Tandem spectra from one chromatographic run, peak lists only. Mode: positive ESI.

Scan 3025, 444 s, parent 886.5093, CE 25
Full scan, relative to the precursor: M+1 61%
strong (>30%): 119.086 427.252
medium (5-30%): 91.055 428.249 430.257 542.906 580.502

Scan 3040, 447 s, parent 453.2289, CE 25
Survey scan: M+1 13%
strong (>30%): 102.128
medium (5-30%): 97.482
weak (<5%): 78.652 150.371 157.649 198.325

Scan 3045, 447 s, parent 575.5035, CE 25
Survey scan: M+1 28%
strong (>30%): 81.071 95.086 575.501
medium (5-30%): 97.102 104.939 109.102 111.117 121.102 128.974 144.912 245.838 265.253 325.313

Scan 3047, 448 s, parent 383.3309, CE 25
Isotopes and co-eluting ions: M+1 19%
strong (>30%): 383.331
medium (5-30%): 80.957 81.071 180.018 277.848 316.872

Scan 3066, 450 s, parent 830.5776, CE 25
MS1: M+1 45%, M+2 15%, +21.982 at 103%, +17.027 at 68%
strong (>30%): 184.073 570.548
medium (5-30%): 86.097 250.253
weak (<5%): 81.071 95.086 109.101 146.982 185.077 272.295 299.259 360.020 467.479 506.489 570.463 830.568

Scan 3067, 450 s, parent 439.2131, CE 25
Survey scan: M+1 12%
strong (>30%): 88.113 102.128
medium (5-30%): 75.399 89.176 96.142 97.481 169.779 227.806

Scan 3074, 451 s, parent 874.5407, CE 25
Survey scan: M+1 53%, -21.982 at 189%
strong (>30%): 286.990 874.541
weak (<5%): 268.981 305.002 470.266 632.320

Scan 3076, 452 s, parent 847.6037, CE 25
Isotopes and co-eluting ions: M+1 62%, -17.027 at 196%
strong (>30%): 570.547
medium (5-30%): 120.967 144.043 175.830 184.074 455.083 526.178 637.358

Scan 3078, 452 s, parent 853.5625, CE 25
strong (>30%): 283.019
medium (5-30%): 91.058 223.064 284.023 285.009 286.010 287.007 299.061 300.062 355.069 356.070 357.069 358.069 359.029 360.029 361.026 571.549 853.564

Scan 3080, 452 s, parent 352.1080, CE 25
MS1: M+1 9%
strong (>30%): 102.128
medium (5-30%): 153.179 182.158

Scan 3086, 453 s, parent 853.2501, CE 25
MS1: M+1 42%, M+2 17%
strong (>30%): 283.019
medium (5-30%): 91.058 223.064 284.024 285.010 287.007 299.062 300.062 355.069 356.070 357.068 358.067 359.027 360.030 361.027 571.552
weak (<5%): 286.011 301.062

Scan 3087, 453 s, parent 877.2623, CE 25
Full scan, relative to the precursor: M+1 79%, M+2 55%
strong (>30%): 97.481 427.630
medium (5-30%): 83.223 170.259 233.583 245.934 529.932

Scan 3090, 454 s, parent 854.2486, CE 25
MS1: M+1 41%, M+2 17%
strong (>30%): 91.058 184.073 283.018 284.024 356.072 357.070 361.028
medium (5-30%): 97.918 301.062 355.069 358.073 544.730 572.558 645.179 813.167

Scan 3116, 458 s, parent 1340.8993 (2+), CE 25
strong (>30%): 86.097 97.480 129.102 183.149 211.144 227.175 310.213 315.182 373.280 381.248 438.272 537.339 559.358 650.422 672.441 707.441 763.501 862.578

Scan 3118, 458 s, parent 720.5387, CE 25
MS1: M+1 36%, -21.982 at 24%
strong (>30%): 720.539
medium (5-30%): 80.060 184.073
weak (<5%): 233.927 310.785

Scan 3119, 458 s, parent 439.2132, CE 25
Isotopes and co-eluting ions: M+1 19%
strong (>30%): 88.113 102.128
medium (5-30%): 89.687 97.032 150.347 215.586 278.436

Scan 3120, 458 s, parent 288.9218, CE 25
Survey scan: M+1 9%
strong (>30%): 90.977 220.935
medium (5-30%): 81.644 84.180 97.479 97.485 209.038 249.507
weak (<5%): 75.243

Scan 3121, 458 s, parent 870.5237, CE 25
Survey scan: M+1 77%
strong (>30%): 86.097 146.982 619.470 743.462 802.536
medium (5-30%): 313.273 514.616 597.493 870.523
weak (<5%): 388.455 619.564

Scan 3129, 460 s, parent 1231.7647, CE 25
strong (>30%): 1157.691 1231.761
medium (5-30%): 1117.624 1118.639 1119.618 1129.679 1156.678 1158.709 1175.688
weak (<5%): 139.122 200.009 214.094 1213.732

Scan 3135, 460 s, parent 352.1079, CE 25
strong (>30%): 102.128
weak (<5%): 108.024 191.182 267.996 308.862

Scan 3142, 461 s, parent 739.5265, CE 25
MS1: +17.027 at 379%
strong (>30%): 119.086 184.073 230.292 406.992 548.329 598.344 598.491 636.414 662.943 682.148
medium (5-30%): 75.891 307.983 371.144 459.498

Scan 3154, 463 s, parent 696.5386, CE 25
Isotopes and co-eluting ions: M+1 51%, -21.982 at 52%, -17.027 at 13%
strong (>30%): 696.539
weak (<5%): 77.393 97.479 97.486 124.592 126.008 156.966 365.594

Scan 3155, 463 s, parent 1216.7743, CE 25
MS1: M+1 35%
strong (>30%): 1216.773
medium (5-30%): 97.481
weak (<5%): 89.370 135.197 164.995 181.358 359.455 530.874

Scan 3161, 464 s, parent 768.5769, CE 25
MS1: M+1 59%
strong (>30%): 88.113
weak (<5%): 119.086

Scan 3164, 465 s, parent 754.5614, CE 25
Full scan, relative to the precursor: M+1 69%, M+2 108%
strong (>30%): 119.086
medium (5-30%): 184.073 569.537
weak (<5%): 86.097 95.086 129.055 135.081 146.982 608.362 681.469

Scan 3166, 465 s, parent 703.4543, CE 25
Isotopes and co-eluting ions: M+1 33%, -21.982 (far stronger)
strong (>30%): 703.454
medium (5-30%): 184.073
weak (<5%): 86.097 146.032 148.186

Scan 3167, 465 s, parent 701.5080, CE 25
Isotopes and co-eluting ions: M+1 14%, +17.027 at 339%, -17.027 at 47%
strong (>30%): 119.086 120.089 184.073
medium (5-30%): 121.093 684.482
weak (<5%): 91.055 155.998 234.729 343.309

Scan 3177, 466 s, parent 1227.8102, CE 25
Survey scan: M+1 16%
strong (>30%): 259.169 260.173
weak (<5%): 203.107 219.174 900.597

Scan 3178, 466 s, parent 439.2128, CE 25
strong (>30%): 102.128
medium (5-30%): 79.094 88.113

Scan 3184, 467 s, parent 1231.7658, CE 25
strong (>30%): 1199.770
medium (5-30%): 938.559 955.543 994.600 995.622 1156.717 1157.704 1184.737
weak (<5%): 136.974 248.234 703.415 704.421 734.436 937.565 954.549 981.589 1158.703 1214.760

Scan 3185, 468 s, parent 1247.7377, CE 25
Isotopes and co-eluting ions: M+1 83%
strong (>30%): 1214.740 1247.739
medium (5-30%): 134.972 719.390 1010.583
weak (<5%): 134.963 201.774 435.770 609.040 989.806 1005.700

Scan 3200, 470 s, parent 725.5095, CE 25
strong (>30%): 119.086 146.982 184.074 542.490 666.478
medium (5-30%): 111.013 216.879 219.767 412.740 445.102 482.317 606.248

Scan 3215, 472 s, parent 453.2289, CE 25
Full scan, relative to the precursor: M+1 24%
strong (>30%): 102.128
medium (5-30%): 97.479 97.486
weak (<5%): 75.847 86.232 105.154 128.718 145.251 193.226 202.576

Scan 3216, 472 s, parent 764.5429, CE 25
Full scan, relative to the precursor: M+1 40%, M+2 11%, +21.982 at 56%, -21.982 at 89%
strong (>30%): 195.003
medium (5-30%): 570.548 592.530 764.543
weak (<5%): 176.992 184.074

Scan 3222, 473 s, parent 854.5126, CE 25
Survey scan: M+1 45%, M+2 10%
strong (>30%): 198.974 786.525
medium (5-30%): 86.097 146.982 184.073 671.501 795.495
weak (<5%): 216.985 649.517

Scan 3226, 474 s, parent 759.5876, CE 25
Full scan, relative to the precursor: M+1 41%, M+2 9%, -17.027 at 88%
strong (>30%): 570.548
medium (5-30%): 184.073 185.078
weak (<5%): 81.071 83.086 95.086 121.102 186.078 225.221 272.297 299.260 346.333

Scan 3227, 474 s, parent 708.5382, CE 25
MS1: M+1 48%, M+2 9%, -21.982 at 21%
strong (>30%): 708.539
weak (<5%): 177.139 184.074 528.477

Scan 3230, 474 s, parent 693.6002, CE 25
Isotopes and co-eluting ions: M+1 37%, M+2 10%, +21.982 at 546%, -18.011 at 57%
strong (>30%): 184.073 271.312
medium (5-30%): 185.077 259.312 289.324 495.530 513.536 675.586
weak (<5%): 87.077 146.982 319.309 420.804 542.367 611.930

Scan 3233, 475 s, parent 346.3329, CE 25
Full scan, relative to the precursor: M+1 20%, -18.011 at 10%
strong (>30%): 346.334
medium (5-30%): 81.070 83.902 92.053 121.101 135.117 175.966 239.165 245.969 298.084

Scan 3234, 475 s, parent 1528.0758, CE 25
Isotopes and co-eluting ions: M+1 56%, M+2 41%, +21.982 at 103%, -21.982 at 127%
strong (>30%): 198.974 786.525
medium (5-30%): 87.392
weak (<5%): 522.320 544.297 580.513 787.530

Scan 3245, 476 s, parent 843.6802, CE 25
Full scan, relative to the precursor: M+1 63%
strong (>30%): 102.128
medium (5-30%): 184.073
weak (<5%): 88.003 146.981 198.974 339.215 570.545 580.524 580.601 617.516 785.500 786.524

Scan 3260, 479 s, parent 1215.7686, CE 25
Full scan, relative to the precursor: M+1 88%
strong (>30%): 1215.768
weak (<5%): 135.075 135.087 170.063 192.959 199.880 303.946 307.864 703.419 733.435 937.574 1108.922

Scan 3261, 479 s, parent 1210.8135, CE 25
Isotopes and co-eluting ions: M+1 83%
strong (>30%): 259.169
weak (<5%): 203.107 415.174

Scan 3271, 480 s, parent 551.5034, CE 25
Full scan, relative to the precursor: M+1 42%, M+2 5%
strong (>30%): 95.086 551.502
medium (5-30%): 81.071 83.086 85.102 97.102 109.101 123.117 137.133 239.237 345.845
weak (<5%): 187.802

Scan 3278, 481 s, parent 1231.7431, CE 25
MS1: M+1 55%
strong (>30%): 1231.747
medium (5-30%): 244.137 354.876 362.063 580.534 640.605 642.591 883.785 1108.739

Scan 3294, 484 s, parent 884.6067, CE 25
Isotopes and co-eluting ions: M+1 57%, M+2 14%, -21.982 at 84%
strong (>30%): 884.607
weak (<5%): 184.074 347.097 365.104 722.555

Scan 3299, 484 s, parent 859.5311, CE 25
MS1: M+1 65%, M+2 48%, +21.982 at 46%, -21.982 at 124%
strong (>30%): 184.074 283.019
medium (5-30%): 185.077 577.520 859.521
weak (<5%): 86.097 95.086 265.008 599.500

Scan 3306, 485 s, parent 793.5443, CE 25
strong (>30%): 542.491 666.483 725.557
medium (5-30%): 86.097 146.982 184.074 793.548
weak (<5%): 185.077 339.287 542.577 610.488 666.598 734.477

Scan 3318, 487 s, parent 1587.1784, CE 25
strong (>30%): 86.097 542.491 543.495 666.484 667.487 725.557 726.560
medium (5-30%): 80.618 97.482 146.982 184.074
weak (<5%): 80.729 104.108 542.577 725.691

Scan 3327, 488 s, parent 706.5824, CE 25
strong (>30%): 184.073
weak (<5%): 86.097 185.077 186.078

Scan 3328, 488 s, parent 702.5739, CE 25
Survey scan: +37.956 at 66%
strong (>30%): 184.073
weak (<5%): 86.097 561.488

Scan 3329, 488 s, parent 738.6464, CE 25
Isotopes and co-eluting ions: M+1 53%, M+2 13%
strong (>30%): 184.073
weak (<5%): 86.097 125.000

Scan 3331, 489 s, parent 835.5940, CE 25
strong (>30%): 184.073
medium (5-30%): 86.097 185.077 186.078 651.535
weak (<5%): 125.000 187.081 835.596

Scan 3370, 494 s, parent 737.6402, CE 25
strong (>30%): 184.073
weak (<5%): 86.097

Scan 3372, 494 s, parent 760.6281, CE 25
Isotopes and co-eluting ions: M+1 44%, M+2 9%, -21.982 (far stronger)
strong (>30%): 577.563 701.555 760.629
medium (5-30%): 86.097 146.982
weak (<5%): 77.950 184.074 537.571

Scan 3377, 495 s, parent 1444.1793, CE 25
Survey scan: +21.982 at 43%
strong (>30%): 184.073
medium (5-30%): 185.077
weak (<5%): 86.097 706.538 707.541 739.651

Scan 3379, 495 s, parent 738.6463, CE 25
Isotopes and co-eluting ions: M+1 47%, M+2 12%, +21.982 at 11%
strong (>30%): 184.073
weak (<5%): 86.097

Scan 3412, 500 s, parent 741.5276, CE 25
strong (>30%): 184.073
medium (5-30%): 86.097 146.982 185.077 186.078
weak (<5%): 125.000 162.956 187.081 600.506 682.456

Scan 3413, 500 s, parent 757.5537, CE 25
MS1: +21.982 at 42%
strong (>30%): 146.982 184.073
medium (5-30%): 86.097 148.986 185.077 552.502 572.473 573.478 574.480 577.563 698.473 757.547
weak (<5%): 87.100 147.985 551.491 697.471 701.549 754.534

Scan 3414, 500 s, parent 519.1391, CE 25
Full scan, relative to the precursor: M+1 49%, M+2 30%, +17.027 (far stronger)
strong (>30%): 167.056 299.062
medium (5-30%): 91.058 149.045 223.064 239.095 281.051 344.977 359.028 415.037
weak (<5%): 221.085 225.043

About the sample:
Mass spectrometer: Thermo Q Exactive Orbitrap
Run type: pooled QC
Method: positive ion mode
Run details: sample source: Renal cancer cells (RCC4) Factor Value[Ion; material: Renal cancer cells (RCC4); chromatography: Reversed phase; ACQUITY UPLC CSH C18 (150 x 2.1mm,1.7um)
Study: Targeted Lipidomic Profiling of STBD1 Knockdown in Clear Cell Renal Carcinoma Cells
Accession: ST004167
